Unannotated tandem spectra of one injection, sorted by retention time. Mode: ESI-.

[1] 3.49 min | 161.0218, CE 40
strong (>30%): 161.0219 145.0269 118.0163 59.0141 61.0184 66.0099

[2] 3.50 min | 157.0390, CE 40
strong (>30%): 59.0139

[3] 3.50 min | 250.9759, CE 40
strong (>30%): 202.0788 203.0867 201.0712
medium (5-30%): 84.9907 202.0430

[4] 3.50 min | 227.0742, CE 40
strong (>30%): 202.0788 203.0872 201.0715

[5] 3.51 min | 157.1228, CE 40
strong (>30%): 59.0139

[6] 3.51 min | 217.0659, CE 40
strong (>30%): 59.0139 202.0788 203.0867
medium (5-30%): 174.9928 201.0714 217.0660
weak (<5%): 138.8193 103.1353 97.8810

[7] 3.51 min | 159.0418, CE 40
strong (>30%): 59.0139
medium (5-30%): 61.0181

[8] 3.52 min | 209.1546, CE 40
strong (>30%): 202.0788 203.0871 201.0715
medium (5-30%): 209.1554

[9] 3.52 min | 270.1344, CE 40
strong (>30%): 202.0788 203.0871 201.0716
weak (<5%): 62.8863

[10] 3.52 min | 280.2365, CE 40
strong (>30%): 202.0788 203.0870 201.0717
medium (5-30%): 280.2369 202.1028
weak (<5%): 105.8766 235.1421

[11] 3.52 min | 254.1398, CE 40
strong (>30%): 59.0139 202.0788 203.0871
medium (5-30%): 201.0719 156.9914 180.0661
weak (<5%): 254.1410 57.9461 58.0036 74.0206

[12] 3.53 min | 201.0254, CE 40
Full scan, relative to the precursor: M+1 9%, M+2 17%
strong (>30%): 59.0139
medium (5-30%): 64.1321 64.3863 144.7018

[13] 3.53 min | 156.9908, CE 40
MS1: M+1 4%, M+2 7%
strong (>30%): 59.0139

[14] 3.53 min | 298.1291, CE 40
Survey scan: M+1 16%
strong (>30%): 203.0870 202.0788 201.0714
medium (5-30%): 298.1305
weak (<5%): 58.0264

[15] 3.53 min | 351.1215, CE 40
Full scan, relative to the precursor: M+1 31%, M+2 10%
strong (>30%): 202.0788 203.0870 201.0718
medium (5-30%): 209.1545
weak (<5%): 253.2183 253.1456 203.0515

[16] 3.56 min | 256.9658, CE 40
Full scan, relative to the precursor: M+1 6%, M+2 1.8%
strong (>30%): 202.0788 203.0868 59.0138 201.0717
weak (<5%): 244.7893 158.9895 211.8934

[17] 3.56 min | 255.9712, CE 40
strong (>30%): 202.0788 203.0870 201.0717
medium (5-30%): 59.0139 60.0174

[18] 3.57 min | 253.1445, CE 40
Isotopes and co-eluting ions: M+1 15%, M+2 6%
strong (>30%): 202.0788 203.0866 201.0719
medium (5-30%): 209.1547
weak (<5%): 57.8932 183.8978 122.0029

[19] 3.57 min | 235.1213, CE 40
strong (>30%): 59.0139 202.0788 203.0867 201.0715
medium (5-30%): 235.1218 177.0925 175.9633 131.9726
weak (<5%): 87.9825 141.1692 104.8641

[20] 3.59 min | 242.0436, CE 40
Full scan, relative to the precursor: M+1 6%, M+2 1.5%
strong (>30%): 202.0788 203.0873 201.0716
medium (5-30%): 78.9590 196.0384 140.0121
weak (<5%): 242.0442 203.0525 78.0011 148.8759 134.1341 111.8470

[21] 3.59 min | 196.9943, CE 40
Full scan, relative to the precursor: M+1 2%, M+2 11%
strong (>30%): 178.9838
medium (5-30%): 196.9947 154.9481 76.9702

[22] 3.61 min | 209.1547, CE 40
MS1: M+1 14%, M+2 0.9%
strong (>30%): 202.0788 203.0872 209.1549 201.0713

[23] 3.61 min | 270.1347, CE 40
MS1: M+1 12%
strong (>30%): 202.0788 203.0868 201.0713
medium (5-30%): 270.1340
weak (<5%): 138.0692 100.0815

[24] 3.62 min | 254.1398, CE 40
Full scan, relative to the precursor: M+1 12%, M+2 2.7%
strong (>30%): 202.0788 203.0872 201.0711
medium (5-30%): 180.0668 59.0139 254.1395 167.0712

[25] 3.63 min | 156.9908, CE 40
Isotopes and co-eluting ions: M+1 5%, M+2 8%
strong (>30%): 59.0139

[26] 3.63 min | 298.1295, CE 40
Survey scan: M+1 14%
strong (>30%): 202.0788 203.0867 201.0710
medium (5-30%): 298.1306
weak (<5%): 55.9508 104.0423 130.9812 125.9549

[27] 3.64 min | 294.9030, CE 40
strong (>30%): 202.0788 203.0871 59.0138 201.0720
weak (<5%): 58.0285 65.0109

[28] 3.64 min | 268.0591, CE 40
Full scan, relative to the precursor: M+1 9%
strong (>30%): 202.0788 203.0870 201.0721
medium (5-30%): 78.9593 268.0585 171.0060
weak (<5%): 152.9960 196.0219 70.9366 240.1926 66.0039 84.0782

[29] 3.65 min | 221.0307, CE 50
strong (>30%): 202.0788 203.0871 201.0720
medium (5-30%): 178.9838 221.0318
weak (<5%): 59.0140

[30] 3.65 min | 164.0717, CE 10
strong (>30%): 164.0722 147.0458

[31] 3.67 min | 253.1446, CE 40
strong (>30%): 202.0788 203.0871 201.0713
medium (5-30%): 209.1554
weak (<5%): 52.0122 218.0838 146.9105

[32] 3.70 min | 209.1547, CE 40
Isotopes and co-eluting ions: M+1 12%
strong (>30%): 202.0788 203.0873 201.0717 209.1549
medium (5-30%): 202.1028 72.9932
weak (<5%): 142.9990 197.7768 178.1916 202.0552

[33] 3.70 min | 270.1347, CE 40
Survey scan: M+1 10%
strong (>30%): 202.0788 203.0870 201.0712
medium (5-30%): 270.1372
weak (<5%): 183.0677 139.0765 126.8811

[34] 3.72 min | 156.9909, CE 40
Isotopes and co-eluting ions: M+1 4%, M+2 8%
strong (>30%): 59.0139

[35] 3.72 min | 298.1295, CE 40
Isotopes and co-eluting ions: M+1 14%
strong (>30%): 202.0788 203.0870 201.0719
medium (5-30%): 298.1318 151.0763
weak (<5%): 216.1482 60.9530

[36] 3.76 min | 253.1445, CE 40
strong (>30%): 203.0872 202.0788 201.0719
medium (5-30%): 209.1559

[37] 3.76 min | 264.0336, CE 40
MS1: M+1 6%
strong (>30%): 202.0788 203.0872 201.0718
medium (5-30%): 179.0560 75.0091
weak (<5%): 69.9525

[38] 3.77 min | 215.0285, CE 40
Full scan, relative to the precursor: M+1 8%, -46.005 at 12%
strong (>30%): 203.0867 61.9884 202.0788 201.0712
medium (5-30%): 130.0510
weak (<5%): 97.9934 115.1579 155.8874 99.0290 97.8729

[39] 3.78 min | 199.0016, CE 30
strong (>30%): 180.9810 138.9708

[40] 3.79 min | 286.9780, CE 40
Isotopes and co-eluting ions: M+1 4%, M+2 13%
strong (>30%): 124.0076
medium (5-30%): 79.9575 203.0871 202.0788
weak (<5%): 201.0717

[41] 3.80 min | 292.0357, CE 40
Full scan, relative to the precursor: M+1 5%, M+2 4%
strong (>30%): 167.0211 124.0068 202.0788 203.0866
medium (5-30%): 201.0709 79.9574
weak (<5%): 203.0504 96.0203

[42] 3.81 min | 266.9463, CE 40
strong (>30%): 165.0055 248.9358 121.9996 202.0788 203.0869
medium (5-30%): 125.9288 109.9341 201.0715 266.9467 133.9451 166.0135
weak (<5%): 152.9398 204.9457 123.0075 161.9408 149.9399

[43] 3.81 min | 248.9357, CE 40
strong (>30%): 124.0075
medium (5-30%): 202.0788 79.9574 203.0867 125.9290 121.9998 109.9341 201.0714 133.9452
weak (<5%): 248.9364 152.9396

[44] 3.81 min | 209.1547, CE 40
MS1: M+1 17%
strong (>30%): 202.0788 203.0872 201.0715
medium (5-30%): 209.1548 72.9933
weak (<5%): 202.1029 124.0076 61.9886

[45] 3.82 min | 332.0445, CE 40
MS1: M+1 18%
strong (>30%): 202.0788 203.0869 201.0717
medium (5-30%): 140.0356 228.0515 200.0571 168.0309 332.0452 288.0542
weak (<5%): 231.0211 112.0399 203.0518 84.0722 269.7924

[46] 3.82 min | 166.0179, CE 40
strong (>30%): 79.9574 166.0178 80.9653
medium (5-30%): 136.0076 123.0076 124.0155
weak (<5%): 96.0205 137.9873 108.9968

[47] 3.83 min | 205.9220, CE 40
strong (>30%): 119.9762 202.0788 203.0870 201.0716
medium (5-30%): 79.9577 141.9606 124.0079 99.9260 205.9224 114.9495
weak (<5%): 187.9121 177.9040 123.9504 100.9333 64.9389 141.0550 156.0140

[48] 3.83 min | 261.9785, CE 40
strong (>30%): 203.0868 202.0788 201.0714
medium (5-30%): 181.9677 143.9524 99.9263 125.9420
weak (<5%): 199.9800 79.9710 64.0713 91.8652

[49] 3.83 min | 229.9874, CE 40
strong (>30%): 202.0788 203.0869 72.9932 116.9286 201.0713
medium (5-30%): 140.9398 100.9336 99.9260 84.9391 155.9874 156.9240 124.9452 229.9882 128.9284 115.9453 99.9500
weak (<5%): 181.9677 96.0804 78.9591 178.7969 143.1488 167.9867

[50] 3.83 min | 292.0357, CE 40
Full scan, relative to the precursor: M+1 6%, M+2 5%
strong (>30%): 202.0788 203.0871 124.0075 201.0717
medium (5-30%): 96.9603 221.1553 220.1478 79.9575 88.0405 236.1071
weak (<5%): 167.0220 168.0251 131.9749 96.9143

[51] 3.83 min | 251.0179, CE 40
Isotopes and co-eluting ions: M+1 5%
strong (>30%): 124.0075 202.0788 126.0030 203.0870
medium (5-30%): 201.0718 79.9574 81.9533 84.9909
weak (<5%): 231.2178

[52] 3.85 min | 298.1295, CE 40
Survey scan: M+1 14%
strong (>30%): 202.0788 203.0872 201.0717
medium (5-30%): 298.1302
weak (<5%): 151.0766 286.8398 82.9713 260.0324

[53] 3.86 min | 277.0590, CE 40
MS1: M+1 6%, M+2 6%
strong (>30%): 124.0075 202.0788 203.0872
medium (5-30%): 201.0719 79.9574 88.0406
weak (<5%): 235.0380 130.0629 202.1026

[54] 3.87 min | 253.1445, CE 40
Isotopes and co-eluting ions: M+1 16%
strong (>30%): 202.0788 203.0872 201.0710
medium (5-30%): 209.1553
weak (<5%): 98.0971 114.1523 84.9549

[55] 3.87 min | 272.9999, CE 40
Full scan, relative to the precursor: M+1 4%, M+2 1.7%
strong (>30%): 124.0075 126.0030
medium (5-30%): 79.9574 81.9533 202.0788 203.0870
weak (<5%): 273.0012 201.0716

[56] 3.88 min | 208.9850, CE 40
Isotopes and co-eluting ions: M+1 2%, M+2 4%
strong (>30%): 124.0075 61.9884
medium (5-30%): 202.0788 203.0871 79.9574 201.0712
weak (<5%): 208.9855

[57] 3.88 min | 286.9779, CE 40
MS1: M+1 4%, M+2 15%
strong (>30%): 202.0788 203.0871 201.0714 124.0074
medium (5-30%): 79.9574

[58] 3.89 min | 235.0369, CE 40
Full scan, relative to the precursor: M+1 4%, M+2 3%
strong (>30%): 124.0074
medium (5-30%): 202.0788 203.0870 79.9574 59.0139 201.0712

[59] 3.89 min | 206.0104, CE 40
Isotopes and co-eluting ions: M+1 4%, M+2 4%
strong (>30%): 124.0075
medium (5-30%): 79.9574 202.0788
weak (<5%): 203.0870

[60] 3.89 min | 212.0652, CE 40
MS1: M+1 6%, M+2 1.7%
strong (>30%): 88.0404
medium (5-30%): 130.0622 203.0868 202.0788
weak (<5%): 201.0715

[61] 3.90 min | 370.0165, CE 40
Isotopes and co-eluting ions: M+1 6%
strong (>30%): 124.0077 202.0788
medium (5-30%): 203.0872 206.0109 201.0716 79.9573
weak (<5%): 59.0139 206.0334

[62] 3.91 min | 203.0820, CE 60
strong (>30%): 201.0714 61.9884
medium (5-30%): 59.0141 201.0928 72.0889

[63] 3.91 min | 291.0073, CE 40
strong (>30%): 203.0867 202.0788 59.0139 201.0716 127.0015
medium (5-30%): 141.0172
weak (<5%): 202.0535 175.0972 66.0996

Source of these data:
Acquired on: Thermo Orbitrap Exploris 120
Sample: run type: pooled QC; material: Colon; chromatography: HILIC; Premier ZHILIC column (2.1 × 100 mm, 1.7 μm)
Dataset: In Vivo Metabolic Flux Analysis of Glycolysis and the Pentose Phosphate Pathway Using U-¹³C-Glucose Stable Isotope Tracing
